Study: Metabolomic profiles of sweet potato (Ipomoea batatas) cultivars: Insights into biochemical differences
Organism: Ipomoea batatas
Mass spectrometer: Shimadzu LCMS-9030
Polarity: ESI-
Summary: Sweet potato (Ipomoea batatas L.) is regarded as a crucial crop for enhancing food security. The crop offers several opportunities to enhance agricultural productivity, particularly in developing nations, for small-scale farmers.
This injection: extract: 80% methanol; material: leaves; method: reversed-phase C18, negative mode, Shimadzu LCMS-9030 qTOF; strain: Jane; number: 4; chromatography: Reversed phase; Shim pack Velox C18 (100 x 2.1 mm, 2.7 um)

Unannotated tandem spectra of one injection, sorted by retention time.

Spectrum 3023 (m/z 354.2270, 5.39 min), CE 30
mz:
286.2375
relative abundance:
100

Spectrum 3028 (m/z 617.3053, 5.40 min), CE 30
mz:
207.0311 443.2412 529.3047
relative abundance:
42 35 100

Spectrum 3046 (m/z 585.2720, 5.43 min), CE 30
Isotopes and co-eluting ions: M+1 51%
mz:
173.0422 207.0281 585.2700
relative abundance:
76 71 100

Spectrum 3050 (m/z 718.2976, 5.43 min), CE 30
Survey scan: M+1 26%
mz:
173.0468 272.0935 335.0769 336.0810 514.1071 718.3008
relative abundance:
100 52 98 85 69 64

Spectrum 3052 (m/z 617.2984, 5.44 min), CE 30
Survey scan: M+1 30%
mz:
173.0440 529.3038 585.2720
relative abundance:
44 70 100

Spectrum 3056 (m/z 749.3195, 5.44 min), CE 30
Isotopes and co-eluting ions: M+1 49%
mz:
173.0452 335.0804 513.1046 555.2599 717.2927
relative abundance:
100 18 48 27 35

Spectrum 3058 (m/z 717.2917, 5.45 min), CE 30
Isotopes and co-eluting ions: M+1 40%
mz:
173.0453 179.0343 299.0555 333.0635 335.0767 339.0502 351.0704 381.2079 513.1052 555.2591 717.2944
relative abundance:
80 30 13 28 100 18 19 68 50 47 44

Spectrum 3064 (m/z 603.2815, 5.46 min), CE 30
mz:
161.0236 173.0457 191.0538 603.2827
relative abundance:
49 89 55 100

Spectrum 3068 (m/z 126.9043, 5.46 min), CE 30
mz:
126.9058
relative abundance:
100

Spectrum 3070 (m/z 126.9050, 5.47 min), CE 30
mz:
126.9047
relative abundance:
100

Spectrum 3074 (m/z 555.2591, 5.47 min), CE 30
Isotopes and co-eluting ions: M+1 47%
mz:
133.0285 173.0442 177.0196 381.2068
relative abundance:
47 46 79 100

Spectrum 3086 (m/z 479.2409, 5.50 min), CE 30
mz:
161.0250 171.1005 291.0490
relative abundance:
100 30 18
